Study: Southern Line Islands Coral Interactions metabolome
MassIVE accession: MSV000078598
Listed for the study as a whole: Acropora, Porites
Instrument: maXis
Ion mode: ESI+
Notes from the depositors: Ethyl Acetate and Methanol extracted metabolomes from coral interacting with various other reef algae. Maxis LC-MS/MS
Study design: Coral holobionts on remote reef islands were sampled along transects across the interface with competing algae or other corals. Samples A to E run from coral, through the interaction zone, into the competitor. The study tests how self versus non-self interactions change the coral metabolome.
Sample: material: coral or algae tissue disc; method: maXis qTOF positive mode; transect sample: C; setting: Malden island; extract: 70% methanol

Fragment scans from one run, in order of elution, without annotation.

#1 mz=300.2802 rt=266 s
strong (>30%): 140.143
medium (5-30%): 266.929 264.224 263.733 262.171 260.919 255.189 255.129 247.077 231.131 224.895 221.893 209.160 208.175 190.927 189.089 182.978 156.042 153.149 143.086 141.145 105.063

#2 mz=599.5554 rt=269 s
strong (>30%): 599.550 503.456 486.414 411.816 404.814 388.076 359.211 303.156 269.103 235.106 157.086 140.147 129.102 121.028
medium (5-30%): 565.313 523.935 504.260 468.324 437.480 432.706 377.929 169.122

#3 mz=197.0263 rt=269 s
strong (>30%): 174.978 156.960 138.950 106.993
medium (5-30%): 192.990 178.933 176.975 175.974 167.001 165.070 158.963 156.906 150.953 139.949 138.969 134.942 126.951 120.944 115.986 112.992 101.947 100.990

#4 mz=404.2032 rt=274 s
strong (>30%): 364.880 360.223 345.304 319.136 302.144 301.137 291.145 283.127 276.116 260.055 249.150 219.064 215.165 206.153 164.922 146.102
medium (5-30%): 330.021 287.141 224.144 190.051 127.014 93.075

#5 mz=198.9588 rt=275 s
strong (>30%): 184.092 183.946 178.973 176.977 174.970 166.965 159.970 158.969 156.963 141.948 140.949 138.951 134.942 123.066 120.956 116.935 107.084 106.991
medium (5-30%): 139.956 134.067 122.947 111.983

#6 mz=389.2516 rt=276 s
strong (>30%): 389.249 387.231 341.859 326.883 319.377 313.877 304.894 288.187 262.829 250.893 230.104 224.123 166.028 149.022 143.098 141.061
medium (5-30%): 343.211 301.892 290.222 260.141 259.282 102.063

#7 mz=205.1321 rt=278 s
strong (>30%): 182.933 179.072 174.984 174.946 166.952 148.967 144.048 133.977 131.095 129.956 120.953 119.089 115.051 112.990 107.072 102.972 100.952 92.061
medium (5-30%): 177.043 156.981 154.953 143.087

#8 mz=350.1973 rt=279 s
strong (>30%): 306.035 294.909 222.199 208.121 207.160 206.152 186.917 145.048
medium (5-30%): 289.886 284.010 247.052 239.060 204.163 166.084 163.036 127.039 123.069 121.065 105.073 103.049 100.049 80.952

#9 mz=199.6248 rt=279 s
strong (>30%): 192.987 176.983 174.973 171.106 166.955 160.089 158.970 156.964 148.935 145.098 145.033 141.079 126.018 124.074 123.066 122.949 116.974 101.951 86.979
medium (5-30%): 139.007 119.087 106.989

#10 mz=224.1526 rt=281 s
strong (>30%): 222.179 218.156 208.089 190.155 187.947 185.974 169.900 166.959 164.108 163.937 162.085 156.971 154.119 149.083 141.077 140.093 134.941 131.040 117.069 112.040 101.961 93.072

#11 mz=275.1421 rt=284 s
strong (>30%): 273.160 273.130 265.131 264.154 262.160 252.911 235.961 234.948 232.097 230.082 226.117 224.993 200.928 200.088 198.931 196.922 194.927 186.920 157.043 153.019 140.121 127.032

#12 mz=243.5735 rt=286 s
strong (>30%): 238.137 230.131 226.207 226.171 222.042 207.119 198.108 197.025 195.136 187.151 182.943 179.975 158.912 157.018 140.994 140.952 140.142 130.065 129.004 118.985 113.093 101.947

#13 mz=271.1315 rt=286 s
strong (>30%): 269.126 245.154 232.950 232.046 230.016 213.135 212.145 210.935 208.124 206.001 192.976 177.106 165.052 159.115 152.952 146.993 145.105 138.060 128.068 107.084 106.065 105.077

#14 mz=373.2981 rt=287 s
strong (>30%): 362.134 352.880 320.389 316.942 289.101 274.907 260.196 211.016 208.161 187.089 154.926 125.037 122.061 114.104 102.067 97.080
medium (5-30%): 361.123 358.209 354.913 314.859 192.076 151.039

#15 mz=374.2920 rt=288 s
strong (>30%): 372.178 343.380 331.169 329.241 277.905 266.114 265.031 260.206 242.928 242.063 232.947 209.115 195.183 167.823 159.965 153.160 153.024 151.115 149.132 144.100 125.094 114.104

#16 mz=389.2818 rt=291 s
strong (>30%): 347.958 346.904 345.265 344.262 328.260 289.134 260.201 158.091 113.007
medium (5-30%): 346.263 297.256 279.127 273.934 257.125 227.140 221.873 214.098 167.048 164.103 129.068 122.096 104.928

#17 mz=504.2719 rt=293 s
strong (>30%): 504.265 500.589 487.257 486.339 460.270 447.272 440.161 430.258 402.232 396.837 388.900 384.204 364.197 360.866 358.203 350.129 336.799 335.158 283.172 274.105 273.068 246.184

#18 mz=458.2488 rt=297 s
strong (>30%): 453.845 422.094 357.175 355.182 345.068 341.241 337.187 328.176 307.740 303.124 250.172 215.057 213.129 211.115 211.088 196.113 180.141 176.114 160.094 155.814 139.054 108.046

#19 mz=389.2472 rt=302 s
strong (>30%): 389.250 261.201 260.200 149.025
medium (5-30%): 361.274 330.379 318.229 311.157 287.111 264.872 262.216 218.156 210.017 206.153 190.125 188.991 182.094 170.024 149.005 140.072 130.048 98.058

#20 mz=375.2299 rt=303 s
strong (>30%): 359.238 358.318 358.201 357.218 329.223 318.190 314.210 286.215 261.207 260.199 242.971 221.002 212.917 183.111 181.068 164.108 141.053 125.086
medium (5-30%): 349.307 234.170 169.014 124.081

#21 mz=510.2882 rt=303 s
strong (>30%): 510.282 508.250 504.256 477.730 475.265 453.247 421.130 410.262 405.952 400.668 395.185 359.807 327.146 317.193 288.915 265.105 251.145 236.160 236.084 173.108 173.037 112.000

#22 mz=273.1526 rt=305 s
strong (>30%): 239.965 234.952 211.146 207.983 203.052 201.821 198.934 188.100 178.093 175.099 173.024 169.099 159.083 152.950 140.961 136.047 133.133 127.027 125.095 124.952 121.099 95.087

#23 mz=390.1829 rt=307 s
strong (>30%): 388.312 388.259 370.675 355.192 351.983 342.201 340.873 329.133 328.378 294.079 292.103 279.193 252.985 184.971 149.024 144.064 142.034
medium (5-30%): 287.124 269.136 257.110 248.064 164.927

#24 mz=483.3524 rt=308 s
strong (>30%): 430.297 412.285 338.251 337.250 319.241 295.261 250.175 213.162
medium (5-30%): 384.418 377.848 364.151 286.103 241.190 229.160 227.184 219.030 209.141 185.133 180.048 172.088 145.108 133.060

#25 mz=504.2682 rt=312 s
strong (>30%): 504.261
medium (5-30%): 502.513 486.251 426.834 417.237 402.179 399.198 386.814 385.179 345.260 305.009 302.875 297.894 295.244 271.167 263.155 251.120 242.224 238.106 236.999 232.107 187.047

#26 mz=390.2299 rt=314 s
strong (>30%): 390.227 320.367 310.865 260.199 225.000 208.876 150.101 149.023 147.078 128.959
medium (5-30%): 331.219 329.183 317.147 316.155 300.193 288.136 261.204 225.038 136.076 133.051 123.066 109.064

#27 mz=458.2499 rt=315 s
strong (>30%): 414.260 356.184 355.182 353.166 329.179 327.183 127.034
medium (5-30%): 456.226 371.175 357.168 337.177 326.099 288.123 270.119 265.037 260.103 229.162 202.075 202.052 189.051 175.133 160.126

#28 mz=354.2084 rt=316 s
strong (>30%): 287.050 260.193 251.167 208.997 206.207 206.168 206.150 194.081 185.995 182.096 181.093 173.139 157.096 151.146 146.042 133.076 131.003 126.103 119.085 107.049 103.056 92.981

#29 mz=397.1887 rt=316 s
strong (>30%): 395.215 330.209 326.095 322.061 305.370 301.885 300.917 300.838 271.115 237.072 236.959 202.055 188.097 182.067 155.084 144.065 107.086 98.058
medium (5-30%): 333.196 314.230 272.897 171.153

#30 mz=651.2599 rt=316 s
strong (>30%): 651.251
medium (5-30%): 649.343 609.284 553.844 550.061 537.977 512.981 503.790 440.390 430.832 423.239 364.048 330.151 287.090 272.164 272.056 214.089 209.080 189.996 175.151 174.112 144.067

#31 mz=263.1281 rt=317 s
strong (>30%): 261.240 254.868 237.099 236.932 234.954 231.035 219.080 216.942 197.034 183.071 178.080 162.089 153.140 153.051 151.070 138.038 137.075 128.984 120.977 120.929 117.069 110.975

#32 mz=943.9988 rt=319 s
strong (>30%): 944.002 768.802 762.194 730.114 725.909 697.872 684.643 583.140 567.487 371.100 355.156 269.100 211.129
medium (5-30%): 799.741 763.426 751.692 708.872 705.506 666.881 612.325 510.820 149.018

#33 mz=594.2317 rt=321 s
strong (>30%): 594.232 493.082 357.896 267.154
medium (5-30%): 533.711 510.964 477.248 382.836 347.219 320.160 309.226 281.119 226.157 217.125 180.128 174.034 170.058 167.114 158.998 147.124 123.112 71.001

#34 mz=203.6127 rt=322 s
strong (>30%): 166.958 127.033
medium (5-30%): 191.038 189.051 182.987 177.051 173.030 170.076 164.973 163.970 150.040 140.961 139.886 134.945 133.009 131.072 125.017 114.955 114.862 114.029 106.994 100.021

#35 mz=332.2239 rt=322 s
strong (>30%): 332.222 208.096
medium (5-30%): 261.207 260.200 222.110 195.092 175.959 150.089 138.090 123.066
weak (<5%): 302.270 281.126 235.079 196.088 187.110 181.080 177.118 172.977 160.908 153.125 150.030 137.081

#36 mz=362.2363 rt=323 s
strong (>30%): 345.164 343.134 318.206 306.123 300.190 290.225 286.124 273.203 266.943 260.205 239.941 238.104 205.057 192.018 123.068 110.977
medium (5-30%): 283.182 229.094 214.098 183.068 162.095 157.955

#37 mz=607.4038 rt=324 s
strong (>30%): 564.302 538.242 536.456 501.734 494.950 446.296 437.189 436.162 414.766 390.126 377.179 348.865 347.175 345.242 319.193 293.156 250.192 241.129 209.133 201.086 111.004 94.005

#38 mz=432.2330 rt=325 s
strong (>30%): 388.242 330.173 329.168
medium (5-30%): 414.219 376.286 373.160 331.183 327.157 311.161 301.161 298.138 292.089 270.176 213.973 206.045 205.077 185.114 184.084 173.116 143.048 119.085 113.022

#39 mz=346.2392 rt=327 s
strong (>30%): 346.241 260.198
medium (5-30%): 274.854 262.210 261.202 241.068 221.120 215.039 191.065 190.985 183.073 178.121 170.063 154.136 150.098 144.087 137.080 133.099 124.068 123.077 117.979 107.082

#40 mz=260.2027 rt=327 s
strong (>30%): 240.187 237.103 234.966 234.945 216.941 211.080 208.919 194.869 180.960 175.059 171.113 154.933 150.093 138.045 138.018 137.075 137.054 136.091 125.029 120.944 105.067 104.060

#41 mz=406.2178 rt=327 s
strong (>30%): 404.271 348.158 346.833 338.104 313.186 305.130 303.150 275.151 270.064 260.202 231.152 231.056 220.213 204.060 203.103 203.075 201.089 197.070 145.047 131.084 124.079 113.024

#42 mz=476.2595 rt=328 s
strong (>30%): 434.282 432.273 417.173 407.393 406.241 406.193 375.169 373.192 355.178 314.198 305.163 261.073 256.167 184.081 167.066 95.066
medium (5-30%): 365.181 351.878 319.103 272.151 171.121 127.033

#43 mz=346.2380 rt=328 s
strong (>30%): 346.241 281.129 273.137 261.206 260.202 219.091 217.126 214.133 213.115 206.951 192.153 181.053 176.101 173.022 172.109 162.094 159.121 150.090 148.976 145.036 136.072 107.086

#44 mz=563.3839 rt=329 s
strong (>30%): 561.406 561.352 485.194 429.841 339.207 315.226 245.104 185.101 132.004 102.065
medium (5-30%): 558.961 394.920 384.898 346.145 330.778 326.121 323.005 295.142 281.122 279.163 199.995 184.095

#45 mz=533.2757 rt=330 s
strong (>30%): 533.276 530.255 416.722 325.902 319.851 147.122 140.144
medium (5-30%): 497.091 476.974 406.181 394.996 328.130 289.151 286.315 250.178 239.124 233.154 225.113 196.097 174.933 133.099 100.108

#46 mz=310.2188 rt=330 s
strong (>30%): 105.069
medium (5-30%): 310.219 287.911 256.020 252.915 242.925 240.941 237.110 226.142 220.101 219.089 206.154 198.153 197.012 196.058 184.074 183.057 164.971 121.063 108.056 107.086 106.074

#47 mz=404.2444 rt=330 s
strong (>30%): 404.243 261.204 260.201
medium (5-30%): 402.224 389.234 368.039 320.884 317.180 304.172 285.905 274.224 239.060 219.060 194.153 187.050 157.074 145.046 140.070 139.131 133.090 120.064 91.053

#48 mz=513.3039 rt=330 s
strong (>30%): 513.298 511.297 455.904 427.213 417.096 392.208 352.237 308.153 295.176 274.142 268.115 260.216 249.153 241.192 224.102 211.152 210.055 184.076 159.126 151.088 119.085 106.063

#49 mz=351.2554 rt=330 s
strong (>30%): 253.118 215.175 211.048 179.106 176.091 175.120 161.133 154.075 144.082 139.011 135.032 133.104 119.084 91.053
medium (5-30%): 265.112 237.110 208.170 146.100 145.100 120.086 103.001 92.057

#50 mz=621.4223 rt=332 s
strong (>30%): 621.416
medium (5-30%): 546.041 544.851 512.252 506.032 505.124 473.902 466.819 463.252 453.257 415.338 414.475 396.160 345.253 333.001 323.077 298.070 289.148 264.002 181.080 148.074 129.073

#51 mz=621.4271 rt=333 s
strong (>30%): 621.423 548.593 535.378 466.131 437.188 430.977 413.179 404.859 388.896 374.255 334.189 331.981 331.194 321.134 309.048 307.154 298.909 259.103 232.893 223.995 206.119 167.092

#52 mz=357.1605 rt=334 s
strong (>30%): 355.242 314.918 309.061 297.035 293.049 276.137 267.121 248.095 243.142 237.059 225.164 219.057 207.142 203.035 196.113 191.037 177.005 165.042 156.032 152.943 95.085 93.079

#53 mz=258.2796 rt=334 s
strong (>30%): 236.953 234.951 218.939 216.938 200.915 198.926 194.911 193.073 187.023 179.970 172.940 165.928 154.035 147.109 134.109 131.088 128.828 115.053 115.002 114.970 100.952 98.964

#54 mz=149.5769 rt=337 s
strong (>30%): 134.047 128.021 120.088 112.994 110.008 107.074 98.963

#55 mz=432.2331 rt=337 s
strong (>30%): 331.182 329.167 311.154
medium (5-30%): 430.290 389.913 332.195 330.174 312.158 302.165 301.179 287.118 278.164 270.186 244.171 241.092 236.133 235.114 229.082 208.069 194.112 186.104 139.030

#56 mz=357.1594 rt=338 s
strong (>30%): 304.040 294.049 294.008 276.128 275.124 261.128 258.273 255.110 238.863 234.176 228.061 225.125 217.040 209.144 195.102 194.891 194.250 184.117 182.035 176.032 160.994 155.025

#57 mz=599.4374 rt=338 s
strong (>30%): 583.419 582.271 479.010 471.815 458.960 437.334 354.126 351.236 337.183 276.149 228.061 183.073 166.087 165.027 117.090 115.077 99.054
medium (5-30%): 381.077 311.196 276.016 245.148 184.071

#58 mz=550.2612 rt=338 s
strong (>30%): 508.977 473.269 469.371 438.275 406.213 389.188 379.216 372.105 335.187 279.107 263.154 248.936 242.111 212.067 169.096 159.118 157.093 155.139 145.061 144.066 127.048 98.062

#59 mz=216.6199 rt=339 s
strong (>30%): 192.065 188.996 185.097 171.084 170.071 164.041 159.088 148.084 147.083 142.055 134.944 133.097 128.039 127.033 126.964 126.026 117.073 108.069 105.072 103.055 93.043 92.060

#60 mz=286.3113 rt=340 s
strong (>30%): 276.989 237.115 219.086 215.881 199.109 183.062 176.101 171.053 171.027 170.105 164.110 162.092 155.049 148.072 145.033 144.102 139.016 134.104 123.081 117.075 109.070 105.067

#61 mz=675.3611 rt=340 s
strong (>30%): 675.353 673.330 540.052 416.173 365.093 360.041 351.246 259.206 241.186 231.160 177.169 175.148 147.119 135.111 119.091 109.099 95.084
medium (5-30%): 420.194 295.180 281.097 230.188 163.149

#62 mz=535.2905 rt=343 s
strong (>30%): 535.287 533.327 533.268
medium (5-30%): 457.282 441.251 440.829 422.818 376.881 350.166 344.137 334.862 329.317 323.857 265.079 249.128 219.048 195.103 158.995 153.022 139.054 122.033 101.048

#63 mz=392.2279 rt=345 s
strong (>30%): 392.227 285.070 260.200 149.024 133.032
medium (5-30%): 330.401 312.229 261.044 260.903 257.912 253.926 252.102 250.213 189.010 184.890 168.970 148.045 132.899 127.110 105.087 91.057 46.991
